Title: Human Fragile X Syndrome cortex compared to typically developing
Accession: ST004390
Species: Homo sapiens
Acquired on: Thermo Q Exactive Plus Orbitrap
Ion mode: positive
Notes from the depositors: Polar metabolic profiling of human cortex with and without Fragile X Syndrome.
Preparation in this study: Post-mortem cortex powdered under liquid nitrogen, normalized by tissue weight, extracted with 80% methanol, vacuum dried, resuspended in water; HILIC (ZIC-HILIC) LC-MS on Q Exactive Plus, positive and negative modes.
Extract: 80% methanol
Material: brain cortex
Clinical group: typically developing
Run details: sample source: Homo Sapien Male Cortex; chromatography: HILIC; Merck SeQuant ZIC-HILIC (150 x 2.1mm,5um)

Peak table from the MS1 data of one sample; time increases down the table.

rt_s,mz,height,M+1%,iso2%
185,119.060,3.2e5,-,-
185,123.070,2.5e5,-,-
185,123.043,2.3e5,-,-
185,177.066,9.7e4,-,-
185,276.090,6.9e4,-,-
185,272.185,6.9e4,-,-
185,204.142,6.7e4,-,-
185,170.093,6.3e4,-,-
185,187.087,5.9e4,-,-
185,248.092,5.1e4,-,-
186,174.058,6.9e5,-,-
186,202.180,4.4e5,-,-
186,292.165,2.7e5,-,-
186,98.060,2.0e5,-,-
186,123.072,1.4e5,-,-
186,108.045,1.4e5,-,-
186,286.958,8.3e4,-,-
186,934.509,5.6e4,-,-
186,222.112,5.2e4,-,-
188,248.111,3.5e5,-,-
188,123.067,2.2e5,-,-
188,277.118,1.9e5,-,-
188,284.331,1.4e5,-,-
188,132.089,1.1e5,-,-
188,120.102,9.3e4,-,-
188,191.164,7.8e4,-,-
188,97.040,5.5e4,-,-
188,118.069,4.3e4,-,-
189,223.096,5.1e4,-,-
189,108.056,4.8e4,-,-
191,259.107,1.6e5,-,-
191,129.048,9.6e4,-,-
191,150.077,8.9e4,-,-
191,172.146,6.8e4,-,-
191,152.107,6.4e4,-,-
191,186.222,6.2e4,-,-
191,262.111,5.0e4,-,-
192,188.071,4.6e5,16,-
192,220.021,3.8e5,-,-
192,159.092,3.0e5,-,-
192,244.154,2.7e5,-,-
192,205.097,2.1e5,-,-
192,112.076,1.6e5,-,-
192,175.062,7.2e4,-,-
192,206.067,4.4e4,-,-
193,201.102,5.2e5,-,-
193,229.097,2.5e5,-,-
193,130.065,1.8e5,-,-
193,267.134,9.5e4,-,-
193,284.961,8.8e4,-,-
193,269.089,8.4e4,-,-
193,128.053,4.7e4,-,-
193,272.095,4.3e4,-,-
193,180.138,4.1e4,-,-
195,114.092,6.5e5,-,-
195,130.086,4.7e5,-,-
195,224.914,1.9e5,-,-
195,368.425,1.6e5,-,-
195,382.041,7.6e4,-,-
195,138.055,7.3e4,-,-
195,144.077,6.7e4,-,-
195,140.071,6.1e4,-,-
196,264.268,7.2e4,-,-
196,120.066,7.0e4,-,-
196,144.927,5.6e4,-,-
196,76.076,4.8e4,-,-
196,222.112,4.6e4,-,-
196,185.092,4.3e4,-,-
196,147.080,4.1e4,-,-
198,131.016,3.5e5,-,-
198,226.913,1.7e5,-,-
198,126.066,1.0e5,-,-
198,262.074,8.7e4,-,-
198,177.041,8.2e4,-,-
198,146.060,6.5e4,-,-
198,186.076,6.2e4,-,-
199,158.154,7.5e5,11,-
199,85.011,5.4e5,-,-
199,203.139,5.1e5,-,-
199,243.185,4.1e5,-,-
199,183.186,3.4e5,-,-
199,74.072,3.3e5,-,-
199,558.560,2.9e5,-,-
199,530.529,2.6e5,-,-
199,114.128,2.6e5,-,-
199,115.087,2.5e5,-,-
199,73.077,2.3e5,-,-
199,200.143,2.0e5,-,-
199,137.107,2.0e5,-,-
199,435.167,1.8e5,-,-
199,99.092,1.6e5,-,-
199,131.064,1.6e5,-,-
199,173.038,1.6e5,-,-
199,85.077,1.5e5,-,-
199,229.170,1.5e5,-,-
199,192.138,1.5e5,-,-
199,98.072,1.5e5,-,-
199,444.404,1.4e5,-,-
199,101.108,1.4e5,-,-
199,183.095,1.1e5,-,-
